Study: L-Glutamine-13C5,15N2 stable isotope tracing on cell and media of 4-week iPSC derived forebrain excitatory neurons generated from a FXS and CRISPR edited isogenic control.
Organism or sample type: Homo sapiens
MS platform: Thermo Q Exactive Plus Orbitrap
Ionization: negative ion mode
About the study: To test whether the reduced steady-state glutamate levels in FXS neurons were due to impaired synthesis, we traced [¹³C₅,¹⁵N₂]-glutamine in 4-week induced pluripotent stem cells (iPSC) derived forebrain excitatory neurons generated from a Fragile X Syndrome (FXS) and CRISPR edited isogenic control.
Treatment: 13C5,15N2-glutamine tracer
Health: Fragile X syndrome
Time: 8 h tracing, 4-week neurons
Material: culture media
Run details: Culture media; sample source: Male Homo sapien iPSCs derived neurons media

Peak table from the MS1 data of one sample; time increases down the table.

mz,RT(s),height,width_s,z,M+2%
103.058,509,4.4e5,24,-,-
134.057,509,2.2e5,6,-,-
72.008,509,1.4e5,34,-,-
197.083,509,1.1e5,6,-,-
133.060,510,5.7e5,25,-,-
174.113,510,5.1e5,8,-,-
71.012,510,2.2e5,16,-,-
107.036,510,2.0e5,11,-,-
113.043,510,1.3e5,20,-,-
90.046,510,1.3e5,7,-,-
96.044,510,1.2e5,37,-,-
174.056,512,6.2e5,16,-,-
86.023,512,6.2e5,50,-,-
103.052,512,5.8e5,20,-,-
132.041,512,3.9e5,21,-,-
157.033,512,2.3e5,17,-,-
105.059,512,1.3e5,11,-,-
106.068,513,7.5e5,24,-,-
76.969,513,7.4e5,52,-,-
149.049,513,7.0e5,23,-,-
179.056,513,5.2e5,21,-,-
107.065,513,5.1e5,20,-,-
130.035,513,4.1e5,14,-,-
105.065,513,3.6e5,23,-,-
181.057,513,2.6e5,27,-,-
92.046,513,1.7e5,26,-,-
100.003,513,1.7e5,8,-,-
84.027,513,1.4e5,13,-,-
93.045,513,1.1e5,14,-,-
329.112,513,9.6e4,18,1,-
180.060,515,5.2e5,21,-,-
89.036,515,4.6e5,28,-,-
143.107,515,4.1e5,139,-,-
131.038,515,2.3e5,16,-,-
104.055,515,1.8e5,21,-,-
118.032,515,1.5e5,25,-,-
304.115,515,1.4e5,6,-,-
357.107,515,1.4e5,16,-,-
397.115,515,1.3e5,12,-,-
349.089,515,1.2e5,6,-,-
113.036,515,1.0e5,14,-,-
89.042,516,3.7e5,30,-,-
90.046,516,1.2e5,6,-,-
180.077,516,1.1e5,11,-,-
131.047,517,7.9e5,21,-,-
228.064,517,3.9e5,17,-,-
158.071,517,2.9e5,23,-,-
280.036,517,2.6e5,12,1,-
115.022,517,2.5e5,25,-,-
371.071,517,2.4e5,24,-,-
196.022,517,2.2e5,24,-,-
142.040,517,2.1e5,27,-,-
143.034,517,1.5e5,20,-,-
215.093,517,1.3e5,7,-,-
157.026,517,1.3e5,17,-,-
220.084,517,1.2e5,10,-,-
126.019,517,1.1e5,6,-,-
227.093,517,1.1e5,4,-,-
246.063,517,1.1e5,6,-,-
106.048,517,1.1e5,8,-,-
259.095,517,1.0e5,4,-,-
95.960,519,6.5e5,16,-,-
152.011,519,5.6e5,17,-,-
173.965,519,5.1e5,20,-,-
91.049,519,3.7e5,24,-,-
174.061,519,2.6e5,6,-,-
174.015,519,2.0e5,11,-,-
95.060,519,1.4e5,27,-,-
141.066,519,1.2e5,32,-,-
158.081,519,1.1e5,10,-,-
168.042,520,7.7e5,18,-,-
122.984,520,7.7e5,14,-,-
137.040,520,5.5e5,13,-,-
245.063,520,2.7e5,14,-,-
180.054,520,1.5e5,21,-,-
138.019,520,9.8e4,34,-,-
88.003,520,9.7e4,16,-,-
212.075,522,1.3e5,130,-,-
156.066,522,1.2e5,44,-,-
173.967,524,1.6e5,6,-,-
97.028,524,1.1e5,68,-,-
134.030,526,6.8e5,14,-,-
135.033,526,6.7e5,14,-,-
121.028,526,5.4e5,32,-,-
129.091,526,3.3e5,116,-,-
136.037,526,2.2e5,11,-,-
144.066,526,1.0e5,46,-,-
80.964,527,5.6e5,24,-,-
135.039,527,4.6e5,14,-,-
215.093,527,1.4e5,19,-,-
84.019,527,1.4e5,16,-,-
90.039,527,1.3e5,14,-,-
346.055,527,1.3e5,16,-,-
79.029,527,1.3e5,20,-,-
125.071,527,1.2e5,24,-,-
217.073,527,1.2e5,22,-,-
158.054,527,1.1e5,21,-,-
76.987,527,1.1e5,11,-,-
122.071,527,1.1e5,23,-,-
354.073,528,1.1e5,12,-,-
